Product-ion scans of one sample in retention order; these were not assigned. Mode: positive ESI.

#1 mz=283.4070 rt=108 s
122.945:35 125.092:39 181.088:39 195.101:38 204.859:25 212.006:38 223.091:100 225.100:41 226.787:21 237.215:42 243.154:61 244.992:32 248.985:35 264.128:40 265.138:38 265.249:47

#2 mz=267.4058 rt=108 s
167.970:34 177.004:39 182.010:44 207.059:26 207.098:34 229.218:34 250.151:44 251.210:24 265.065:100 265.109:24

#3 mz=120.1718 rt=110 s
115.383:100

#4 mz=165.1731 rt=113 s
107.093:44 124.954:33 125.984:100 139.981:52 146.997:57

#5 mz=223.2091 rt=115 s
112.022:90 123.082:88 127.975:88 136.970:35 139.976:71 142.953:69 153.092:92 164.058:90 177.117:88 179.911:27 179.976:88 181.927:60 184.978:81 192.000:56 205.121:50 221.035:100 221.076:81 223.205:65

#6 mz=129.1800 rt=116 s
82.995:71 113.961:57 127.040:100

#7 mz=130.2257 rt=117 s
98.010:71 110.972:55 114.100:100

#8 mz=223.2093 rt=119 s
117.058:69 123.080:76 137.058:84 141.956:67 148.967:86 149.016:90 157.991:88 160.008:80 160.994:94 161.977:73 170.975:80 172.987:100 181.082:94 189.037:78 195.766:92 197.001:98 205.080:78 207.100:90

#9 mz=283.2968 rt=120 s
85.034:79 87.993:68 88.028:70 127.036:84 137.130:57 171.136:71 181.163:67 203.068:100 203.125:63 223.125:73 225.111:65 239.039:68 240.018:70 243.012:57 257.253:59 259.060:59 265.248:86 281.185:68

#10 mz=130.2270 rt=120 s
112.029:60 113.964:100

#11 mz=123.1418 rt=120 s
104.043:100 105.070:69 106.941:82 107.071:96 108.992:45 121.075:76

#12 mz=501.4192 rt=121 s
115.028:57 223.092:88 233.038:74 268.133:34 279.196:41 299.181:59 304.126:74 331.211:60 337.206:71 353.022:81 361.121:81 384.988:50 387.965:64 437.090:53 444.980:67 448.100:100 477.356:65 499.038:40

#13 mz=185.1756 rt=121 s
91.060:44 97.968:52 107.085:60 123.082:55 125.056:79 137.093:63 138.096:41 141.955:60 143.956:42 159.963:51 167.115:41 169.081:73 183.095:100

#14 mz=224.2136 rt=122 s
97.986:75 111.969:68 119.045:77 125.870:70 126.962:61 139.040:79 140.112:58 141.960:77 146.934:100 146.992:21 169.086:82 177.030:68 184.974:81 188.990:21 208.138:74 208.166:77 209.078:65

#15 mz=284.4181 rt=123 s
82.995:14 109.103:47 163.149:30 181.055:43 183.096:20 209.115:28 214.175:19 221.061:27 221.976:31 223.093:100 225.106:30 226.023:13 231.173:31 238.012:31 248.247:41 255.071:36 268.257:36 282.273:36

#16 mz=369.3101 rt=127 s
167.068:44 189.037:51 191.083:54 207.043:35 223.098:48 247.072:59 255.055:100 283.183:66 303.117:30 311.063:30 321.195:70 322.212:34 350.212:60

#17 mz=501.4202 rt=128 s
123.042:59 199.053:63 207.088:53 223.092:55 297.098:53 299.128:60 303.124:100 324.954:58 326.182:64 330.266:83 339.764:55 356.075:67 396.060:64 413.263:59 430.001:55 436.097:67 448.735:64 499.211:79

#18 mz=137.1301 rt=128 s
111.020:100 113.065:65

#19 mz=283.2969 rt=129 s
111.078:73 131.009:57 132.102:57 164.981:100 165.104:73 191.003:71 192.905:63 195.171:57 205.083:59 222.083:86 227.122:96 237.214:64 243.231:64 244.997:91 245.234:82 247.254:54 250.078:54 281.164:77

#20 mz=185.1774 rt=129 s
80.075:49 106.859:5 109.064:22 125.059:45 139.052:51 141.955:94 145.947:17 151.112:42 153.054:100 154.058:42 155.033:31 155.070:37 165.086:32 169.081:37 170.060:36 183.063:46 183.104:57

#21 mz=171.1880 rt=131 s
109.062:74 111.011:100 111.051:32 124.068:88 127.038:80 128.985:68 132.002:84 133.005:76 138.131:84 141.050:64 142.984:24 148.017:94 154.059:72 169.049:86 169.094:68

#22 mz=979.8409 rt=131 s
137.060:28 189.987:21 204.932:21 232.935:21 396.988:29 432.162:21 468.192:34 495.072:37 501.161:100 502.150:24 502.182:29 610.800:23 654.704:31 670.974:25 756.724:23 775.100:38 802.296:25 878.570:21

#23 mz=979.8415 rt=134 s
95.040:17 185.080:25 263.107:20 332.288:32 353.030:23 369.113:24 398.154:23 419.019:18 488.102:22 499.896:18 501.154:100 502.168:42 534.877:18 564.498:21 580.150:22 673.125:25 738.207:17 796.940:18

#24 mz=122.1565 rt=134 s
107.074:100

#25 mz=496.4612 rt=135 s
133.045:9 137.058:14 153.055:23 185.079:100 186.082:17 205.112:8 209.077:18 227.088:14 242.153:10 281.101:12 299.115:12 299.152:8 313.144:11 317.119:22 330.119:9 340.084:11 347.130:21 375.128:11

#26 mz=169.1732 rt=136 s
97.027:78 100.985:67 107.087:93 125.989:67 143.878:45 149.055:85 151.061:100 153.087:65 166.987:76 167.071:96

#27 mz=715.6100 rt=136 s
153.053:32 186.091:31 236.067:28 324.113:35 334.191:29 339.131:29 342.172:32 367.139:33 369.114:100 395.133:35 424.926:33 427.098:29 501.159:44 511.562:35 533.117:28 616.113:32 629.148:35 704.895:35

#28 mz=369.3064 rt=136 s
87.881:48 149.029:36 153.024:100 180.069:50 262.092:62 262.145:62 292.120:53 298.102:59 305.179:64 318.865:52 321.089:75 327.932:59 337.119:50 345.167:55 352.022:56 353.116:55 354.666:94 367.205:64

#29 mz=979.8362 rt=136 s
297.065:11 351.126:12 369.064:14 381.961:15 399.940:14 434.110:12 445.980:13 496.194:11 501.159:100 501.207:17 502.160:31 559.311:14 575.196:17 627.107:12 657.616:15 698.823:13 726.121:16 841.612:14

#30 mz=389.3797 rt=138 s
123.040:76 143.032:85 158.001:66 165.090:63 182.134:69 203.046:56 213.110:66 243.111:58 268.066:65 287.092:69 295.182:68 300.153:71 317.169:74 333.043:65 345.094:69 356.122:56 385.731:100 387.171:66

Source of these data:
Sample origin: Homo sapiens
Mass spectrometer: maXis
Run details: extract: ethanol-water (1:1); method: electrospray ionization (positive), C18 reverse phase, maXis Impact; clinical group: healthy; material: skin swab
Dataset: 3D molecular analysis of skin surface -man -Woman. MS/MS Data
